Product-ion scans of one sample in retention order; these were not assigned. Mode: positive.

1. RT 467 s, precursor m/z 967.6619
{"peakList": [[117.087,3],[261.135,2],[265.782,2],[269.024,3],[283.259,2],[305.974,2],[331.192,2],[341.199,3],[348.190,2],[391.290,2],[399.308,2],[407.240,2],[452.925,3],[488.109,2],[529.259,2],[541.426,3],[599.348,2],[605.391,2],[605.435,2],[653.464,2],[658.176,2],[758.485,2],[855.243,2],[873.067,2],[880.041,2],[889.627,2],[909.591,2],[928.583,2],[939.607,2],[963.369,2],[963.620,4],[964.043,2],[964.703,3],[965.431,3],[965.544,3],[967.654,100]]}

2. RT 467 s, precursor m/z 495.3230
{"peakList": [[82.949,2],[87.046,2],[123.125,4],[131.066,3],[133.086,4],[191.106,2],[193.083,2],[215.185,2],[227.238,2],[258.849,3],[311.262,2],[311.299,11],[312.294,2],[349.834,2],[363.175,2],[397.260,1],[431.373,2],[443.265,2],[454.340,3],[454.865,2],[455.325,2],[456.941,2],[459.270,2],[460.242,2],[472.967,2],[481.294,2],[492.807,2],[493.229,2],[493.293,3],[493.330,3],[495.320,100]]}

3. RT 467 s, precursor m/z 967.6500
{"peakList": [[184.071,2],[191.133,1],[197.077,2],[307.264,2],[309.283,1],[311.299,3],[356.240,2],[387.009,2],[387.200,2],[389.266,2],[402.197,2],[413.380,1],[470.857,1],[501.136,1],[541.027,2],[575.268,2],[615.074,2],[627.090,2],[665.290,1],[683.371,3],[684.395,1],[745.420,1],[749.450,2],[766.316,1],[815.415,1],[872.598,1],[902.444,2],[907.080,2],[909.032,2],[963.467,1],[963.626,2],[964.626,3],[965.467,3],[965.590,2],[965.673,1],[967.654,100]]}

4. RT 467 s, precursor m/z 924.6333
{"peakList": [[239.086,2],[261.262,2],[270.025,3],[301.916,2],[303.113,2],[321.936,2],[453.950,3],[454.936,2],[475.681,2],[515.864,2],[517.326,2],[568.346,2],[706.914,2],[709.410,2],[711.443,2],[750.414,2],[784.764,2],[820.090,3],[829.029,2],[832.888,2],[864.992,3],[868.964,2],[883.869,2],[886.342,2],[902.847,3],[918.139,2],[920.419,2],[920.622,2],[921.039,4],[921.352,2],[921.560,4],[921.638,4],[922.018,9],[922.573,5],[923.035,3],[924.631,100]]}

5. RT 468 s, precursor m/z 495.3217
{"peakList": [[89.059,2],[121.058,2],[137.056,3],[152.154,3],[163.006,2],[181.043,2],[189.105,2],[194.920,2],[207.058,2],[227.237,2],[239.237,2],[254.022,3],[296.963,2],[311.168,2],[311.297,12],[341.156,2],[359.266,2],[367.195,2],[375.188,2],[379.216,2],[430.373,2],[435.364,2],[453.340,6],[455.347,2],[460.838,2],[483.351,2],[492.323,2],[493.237,2],[493.319,4],[493.354,6],[495.324,100]]}

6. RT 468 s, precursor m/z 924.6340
{"peakList": [[107.089,1],[133.089,2],[184.076,2],[206.965,2],[259.039,2],[305.210,2],[309.287,2],[316.029,2],[319.934,2],[339.180,2],[373.146,2],[378.864,2],[411.201,2],[467.346,2],[485.383,2],[525.781,2],[563.763,2],[639.349,3],[653.401,2],[654.570,2],[662.228,2],[665.936,2],[707.461,2],[780.540,2],[798.500,2],[860.772,2],[894.343,2],[913.705,2],[918.629,2],[920.607,2],[921.564,2],[921.954,2],[922.002,3],[923.022,3],[923.117,2],[924.632,100]]}

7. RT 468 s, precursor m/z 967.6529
{"peakList": [[111.079,3],[259.192,2],[260.088,2],[310.279,2],[311.298,2],[312.291,3],[319.976,4],[403.166,2],[498.995,2],[539.341,3],[607.378,2],[616.431,2],[621.396,3],[683.227,2],[733.909,3],[751.451,2],[784.930,2],[796.647,2],[796.985,2],[805.432,2],[815.978,2],[825.495,2],[840.399,2],[891.260,2],[903.605,2],[931.469,2],[948.433,2],[949.045,3],[963.051,2],[963.680,4],[965.188,4],[965.584,2],[965.734,2],[967.660,100]]}

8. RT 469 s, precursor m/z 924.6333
{"peakList": [[118.098,2],[155.105,2],[243.139,3],[263.131,2],[285.200,2],[312.301,2],[319.228,2],[359.004,3],[453.929,2],[468.320,2],[475.787,2],[506.468,2],[523.842,2],[557.126,2],[592.410,2],[639.356,2],[653.831,3],[666.354,3],[666.433,4],[687.149,2],[723.389,2],[733.384,2],[791.573,3],[811.514,2],[837.937,2],[841.528,2],[847.534,2],[861.861,2],[887.387,2],[890.379,2],[914.573,2],[921.673,2],[922.006,12],[922.613,6],[922.667,2],[924.634,100]]}

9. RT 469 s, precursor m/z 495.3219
{"peakList": [[120.940,3],[135.117,4],[138.091,3],[157.095,4],[191.110,4],[218.074,3],[261.045,7],[311.287,6],[312.312,5],[351.214,3],[396.809,4],[403.114,3],[414.790,4],[427.372,3],[477.375,3],[482.784,4],[484.824,3],[493.323,7],[493.432,3],[495.324,100]]}

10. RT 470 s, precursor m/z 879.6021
{"peakList": [[141.090,1],[176.006,1],[219.044,1],[251.168,1],[283.266,1],[365.139,1],[399.159,1],[541.404,1],[558.097,1],[559.380,1],[569.312,1],[595.317,1],[596.332,1],[597.448,1],[609.293,1],[642.376,1],[722.859,1],[743.530,1],[744.399,1],[809.361,1],[818.531,1],[821.487,1],[828.547,1],[839.241,1],[847.504,1],[866.538,1],[868.918,1],[871.534,1],[875.428,1],[875.633,1],[876.559,1],[876.667,1],[877.555,1],[877.603,2],[878.011,1],[879.605,100]]}

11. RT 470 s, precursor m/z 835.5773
{"peakList": [[127.025,1],[184.077,1],[227.206,1],[244.124,1],[248.167,1],[261.076,1],[266.169,1],[311.293,2],[312.302,1],[325.293,1],[389.752,1],[447.320,1],[551.295,1],[553.420,1],[592.983,1],[597.440,1],[619.521,1],[665.024,1],[675.427,1],[677.455,1],[713.963,1],[717.429,1],[758.323,1],[831.619,1],[832.527,1],[832.666,1],[833.044,1],[833.557,2],[834.045,1],[835.578,100]]}

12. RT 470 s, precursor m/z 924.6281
{"peakList": [[127.112,2],[136.977,2],[211.168,3],[217.102,2],[231.108,3],[263.136,3],[312.286,2],[316.225,3],[333.182,2],[406.985,2],[413.360,2],[451.336,3],[462.291,4],[491.313,2],[493.035,3],[528.272,2],[537.371,2],[590.450,3],[608.372,3],[649.395,4],[670.387,2],[675.288,3],[739.886,3],[778.400,3],[841.045,6],[846.385,2],[846.471,2],[896.551,3],[917.731,2],[921.060,3],[921.321,3],[921.612,3],[922.010,5],[922.051,6],[922.603,7],[924.633,100]]}

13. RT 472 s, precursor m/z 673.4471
{"peakList": [[98.104,4],[106.085,4],[191.058,6],[199.130,4],[201.147,6],[203.055,5],[206.955,4],[223.184,5],[265.101,5],[277.048,7],[282.081,6],[311.293,5],[312.318,9],[313.270,12],[335.168,6],[346.257,4],[363.167,4],[369.222,5],[401.182,4],[407.146,4],[408.188,9],[419.774,6],[430.976,6],[483.378,6],[615.447,7],[629.370,5],[656.487,4],[658.473,6],[663.930,6],[669.931,4],[670.007,5],[670.433,12],[671.425,9],[671.475,11],[673.444,100]]}

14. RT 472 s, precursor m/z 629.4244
{"peakList": [[135.092,3],[147.109,3],[149.137,3],[164.957,2],[177.111,3],[189.103,3],[193.197,3],[205.140,2],[239.172,2],[257.250,2],[259.206,2],[309.284,2],[311.291,5],[312.289,2],[332.175,3],[359.268,3],[363.165,2],[363.292,3],[426.936,2],[511.331,2],[531.285,2],[569.751,2],[571.422,7],[586.324,2],[619.409,2],[619.767,2],[625.901,5],[626.317,2],[627.284,3],[627.396,4],[627.436,6],[627.518,4],[627.718,2],[627.923,4],[629.425,100]]}

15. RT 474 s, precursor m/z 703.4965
{"peakList": [[701.437,1],[703.498,100]]}

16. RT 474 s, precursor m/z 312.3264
{"peakList": [[88.076,11],[147.081,2],[159.115,2],[161.099,2],[183.136,4],[242.293,1],[269.179,2],[310.310,2],[312.328,100]]}

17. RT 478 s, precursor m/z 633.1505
{"peakList": [[110.104,6],[133.077,6],[157.089,7],[198.968,6],[206.195,6],[223.063,5],[225.037,6],[225.064,5],[226.038,5],[229.064,5],[247.098,5],[255.118,5],[299.063,5],[300.092,5],[303.021,6],[309.993,8],[311.297,86],[311.723,5],[312.296,5],[323.137,9],[357.063,9],[361.025,5],[361.051,5],[371.095,9],[376.217,5],[421.242,5],[456.221,5],[463.408,5],[495.406,6],[505.239,6],[513.340,6],[573.426,5],[629.462,10],[630.424,13],[631.430,15],[633.147,100]]}

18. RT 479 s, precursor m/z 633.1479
{"peakList": [[121.099,10],[149.076,6],[153.102,10],[177.111,10],[197.117,9],[198.216,7],[211.095,7],[223.065,8],[226.054,10],[255.144,8],[267.999,6],[285.005,8],[293.105,7],[299.057,16],[300.068,7],[301.055,6],[311.269,10],[311.302,28],[336.257,9],[351.172,8],[352.070,7],[356.072,6],[357.074,10],[373.098,6],[387.302,7],[391.122,7],[393.200,6],[425.865,7],[436.771,8],[535.074,6],[607.881,10],[629.415,11],[630.892,17],[631.412,15],[631.471,20],[633.150,100]]}

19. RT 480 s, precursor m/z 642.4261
{"peakList": [[83.086,4],[89.058,6],[122.107,6],[125.131,7],[133.103,4],[171.117,5],[177.113,4],[183.206,4],[186.145,5],[215.033,5],[253.064,7],[312.301,4],[321.161,4],[330.768,4],[342.218,4],[360.261,4],[451.369,5],[485.324,4],[488.023,5],[504.302,4],[506.950,5],[568.380,9],[571.012,4],[571.397,5],[605.048,4],[614.382,4],[629.988,4],[634.158,5],[639.164,5],[639.924,5],[639.958,6],[640.468,4],[640.740,4],[642.422,100]]}

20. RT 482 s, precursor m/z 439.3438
{"peakList": [[83.085,2],[95.092,2],[119.082,2],[121.063,2],[135.080,1],[135.112,1],[147.111,2],[149.104,3],[161.131,2],[169.038,2],[169.104,2],[181.124,2],[201.166,1],[207.177,2],[209.126,2],[218.166,2],[233.152,1],[240.934,2],[251.128,2],[263.111,2],[270.234,2],[270.979,2],[287.209,2],[302.215,1],[319.797,1],[344.323,2],[351.270,1],[378.168,2],[394.985,1],[418.163,2],[437.346,4],[437.405,1],[439.345,100]]}

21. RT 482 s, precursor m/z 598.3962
{"peakList": [[102.069,7],[117.092,4],[133.087,6],[159.084,9],[177.110,4],[210.122,4],[257.107,4],[270.223,5],[309.270,5],[312.301,5],[345.226,5],[377.204,6],[402.293,8],[481.227,5],[482.380,4],[528.253,6],[539.381,6],[561.244,6],[595.374,5],[596.413,6],[596.694,5],[598.397,100]]}

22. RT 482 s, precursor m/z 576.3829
{"peakList": [[133.091,4],[134.093,5],[191.057,6],[199.131,5],[240.220,6],[255.145,6],[289.187,5],[297.122,4],[309.160,4],[311.278,5],[321.169,5],[337.313,4],[338.310,4],[378.008,5],[405.087,5],[418.831,4],[506.349,5],[522.326,5],[525.289,5],[537.375,5],[572.406,7],[573.132,5],[573.423,7],[573.881,4],[574.419,6],[574.465,4],[576.386,100]]}

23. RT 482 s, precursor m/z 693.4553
{"peakList": [[125.099,8],[161.113,5],[251.089,6],[254.064,8],[261.217,8],[266.833,7],[277.219,5],[303.804,6],[307.258,6],[311.292,7],[315.159,6],[335.253,7],[339.322,12],[351.267,6],[400.881,7],[411.321,5],[415.240,5],[432.363,7],[438.208,8],[504.368,7],[505.348,23],[551.402,6],[562.370,9],[576.461,7],[577.384,8],[593.437,6],[690.424,8],[690.457,7],[690.953,5],[691.396,8],[691.442,19],[693.458,100]]}

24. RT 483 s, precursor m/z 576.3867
{"peakList": [[139.041,3],[146.092,6],[195.208,4],[226.187,5],[251.090,3],[255.219,4],[259.180,4],[412.336,3],[437.201,3],[439.245,3],[446.230,3],[490.330,4],[537.333,3],[555.294,4],[560.462,3],[565.387,5],[566.395,4],[572.414,3],[573.405,5],[573.902,3],[574.400,4],[574.450,11],[574.524,3],[574.783,3],[576.387,100]]}

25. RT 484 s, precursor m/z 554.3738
{"peakList": [[79.052,10],[90.064,7],[159.118,7],[200.014,7],[205.007,6],[229.151,8],[297.089,11],[297.233,13],[297.817,6],[332.181,7],[350.192,6],[417.021,7],[417.175,8],[543.390,7],[544.373,7],[551.307,7],[551.411,6],[551.611,6],[552.408,8],[554.372,100]]}

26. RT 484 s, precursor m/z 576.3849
{"peakList": [[149.129,5],[176.152,5],[177.107,7],[193.080,5],[205.047,4],[226.166,5],[233.005,4],[241.231,7],[283.173,5],[287.161,5],[337.317,5],[339.323,5],[343.012,5],[371.795,4],[374.207,4],[436.120,4],[532.794,4],[537.360,4],[537.399,4],[539.008,5],[559.459,6],[566.434,8],[573.372,4],[573.424,12],[573.882,4],[573.922,4],[574.266,4],[574.423,11],[576.390,100]]}

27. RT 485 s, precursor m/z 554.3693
{"peakList": [[99.042,9],[131.088,13],[133.085,18],[177.097,9],[184.887,9],[227.092,10],[245.149,7],[260.102,7],[313.263,7],[340.333,7],[394.318,10],[441.280,7],[452.080,7],[452.691,7],[456.339,9],[497.027,8],[513.301,10],[543.882,7],[551.252,8],[551.322,7],[551.396,23],[551.438,11],[551.891,8],[552.402,13],[554.372,100]]}

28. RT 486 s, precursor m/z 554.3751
{"peakList": [[97.099,7],[111.042,5],[111.074,9],[133.091,12],[207.103,5],[221.114,5],[371.107,7],[377.214,5],[425.038,4],[537.425,4],[545.092,5],[551.351,4],[551.392,9],[552.420,4],[552.681,5],[554.375,100]]}

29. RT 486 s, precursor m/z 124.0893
{"peakList": [[84.021,7],[124.085,100]]}

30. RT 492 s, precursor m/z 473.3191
{"peakList": [[170.988,4],[213.144,8],[249.069,73],[251.045,5],[305.062,4],[305.131,34],[305.893,5],[306.135,7],[309.160,5],[351.088,6],[361.064,6],[361.107,4],[361.196,74],[362.191,14],[400.239,6],[407.320,5],[412.821,4],[417.255,47],[418.271,11],[419.261,7],[431.354,5],[451.748,6],[470.382,5],[471.330,4],[473.316,100]]}

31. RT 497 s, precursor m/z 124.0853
{"peakList": [[83.054,3],[106.065,2],[124.087,100]]}

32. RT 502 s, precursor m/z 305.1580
{"peakList": [[107.963,3],[138.908,3],[164.928,6],[165.007,5],[189.068,5],[287.199,4],[292.181,5],[298.900,4],[303.148,11],[305.161,100]]}

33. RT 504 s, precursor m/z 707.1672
{"peakList": [[101.066,8],[133.083,5],[190.895,5],[199.129,8],[227.042,5],[228.197,7],[261.126,7],[262.863,5],[286.026,5],[287.007,5],[296.272,6],[299.033,6],[299.058,8],[301.031,6],[301.082,6],[341.021,13],[361.006,5],[371.107,12],[374.099,5],[374.860,5],[413.310,5],[418.029,6],[429.086,5],[441.204,5],[448.268,5],[551.285,6],[588.717,6],[617.469,8],[637.007,5],[637.083,5],[652.930,6],[689.549,8],[704.089,8],[705.442,7],[705.508,14],[707.172,100]]}

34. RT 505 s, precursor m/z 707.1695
{"peakList": [[125.062,3],[157.098,3],[166.989,4],[199.056,3],[209.072,3],[210.981,3],[217.106,5],[218.036,5],[227.018,4],[228.052,4],[266.997,6],[281.058,3],[281.129,5],[284.811,3],[300.051,4],[339.311,3],[355.211,4],[355.254,6],[356.068,3],[359.804,4],[363.001,3],[367.136,4],[371.093,3],[373.100,5],[373.244,4],[375.110,3],[421.148,3],[430.082,6],[523.496,3],[590.767,3],[639.336,4],[663.938,6],[696.694,4],[703.497,10],[705.504,5],[707.172,100]]}

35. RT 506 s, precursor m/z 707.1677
{"peakList": [[184.895,5],[223.064,4],[225.034,4],[281.060,4],[283.027,4],[286.005,4],[295.136,5],[298.067,6],[298.094,4],[299.056,18],[299.092,5],[301.041,4],[311.300,4],[339.324,6],[340.143,5],[341.221,5],[357.062,6],[369.196,4],[370.204,5],[370.769,4],[371.100,5],[372.095,5],[372.120,7],[373.138,8],[427.378,5],[435.293,5],[447.705,6],[471.222,6],[483.001,5],[644.001,5],[670.058,5],[703.546,4],[704.367,4],[704.607,4],[705.469,4],[707.169,100]]}

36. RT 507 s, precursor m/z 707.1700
{"peakList": [[117.083,5],[139.076,4],[150.048,6],[164.919,4],[170.105,5],[184.885,6],[193.123,5],[219.061,4],[227.048,5],[229.141,6],[268.981,4],[269.981,4],[279.218,4],[303.034,5],[307.049,6],[309.275,4],[332.744,5],[343.186,4],[347.184,4],[356.073,4],[369.770,4],[371.096,4],[415.011,4],[447.110,4],[534.267,4],[539.351,4],[540.993,5],[605.381,5],[644.005,7],[672.936,6],[676.343,4],[703.983,4],[705.488,3],[707.169,100]]}

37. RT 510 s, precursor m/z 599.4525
{"peakList": [[143.126,5],[153.006,9],[190.904,6],[203.035,8],[263.123,7],[271.114,6],[282.825,8],[284.817,16],[339.331,12],[366.179,8],[367.364,9],[369.751,6],[385.753,6],[399.056,9],[427.170,6],[432.228,6],[437.011,6],[477.199,5],[483.019,7],[502.056,7],[519.620,6],[532.708,6],[555.035,5],[559.107,5],[574.838,6],[579.276,6],[583.480,8],[596.173,5],[597.349,8],[597.437,10],[599.454,100]]}

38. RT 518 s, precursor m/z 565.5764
{"peakList": [[95.089,29],[128.953,18],[155.068,28],[164.905,17],[203.054,21],[223.140,14],[227.107,19],[229.152,21],[264.132,12],[281.284,21],[282.238,19],[282.280,100],[282.314,15],[283.282,16],[284.812,16],[299.306,31],[299.764,16],[299.913,12],[301.087,18],[309.323,31],[310.309,80],[311.297,21],[311.329,33],[312.300,12],[327.334,29],[328.332,16],[391.732,15],[394.914,14],[431.047,16],[473.237,12],[477.316,27],[524.703,14],[545.582,17],[554.368,21],[563.325,22]]}

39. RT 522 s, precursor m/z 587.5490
{"peakList": [[80.942,6],[82.943,6],[98.917,5],[219.930,4],[221.077,5],[248.870,9],[258.890,7],[298.263,5],[310.084,3],[370.827,4],[381.842,5],[413.987,5],[416.769,5],[424.362,8],[531.145,4],[532.792,4],[546.441,4],[558.025,4],[584.027,5],[584.213,4],[585.476,5],[586.020,3],[587.551,100]]}

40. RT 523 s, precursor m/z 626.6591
{"peakList": [[125.989,4],[183.957,3],[190.901,8],[195.054,3],[205.993,5],[243.950,5],[245.941,7],[269.933,5],[274.933,5],[285.947,5],[287.945,3],[290.934,4],[291.879,3],[309.947,4],[311.952,5],[331.950,5],[350.054,3],[352.950,4],[393.965,6],[394.979,3],[404.170,4],[416.968,6],[434.986,4],[457.977,5],[479.008,3],[540.003,8],[541.007,13],[559.023,5],[560.037,5],[596.996,3],[622.028,6],[622.980,4],[623.034,100],[624.033,44],[624.402,6],[625.036,8]]}
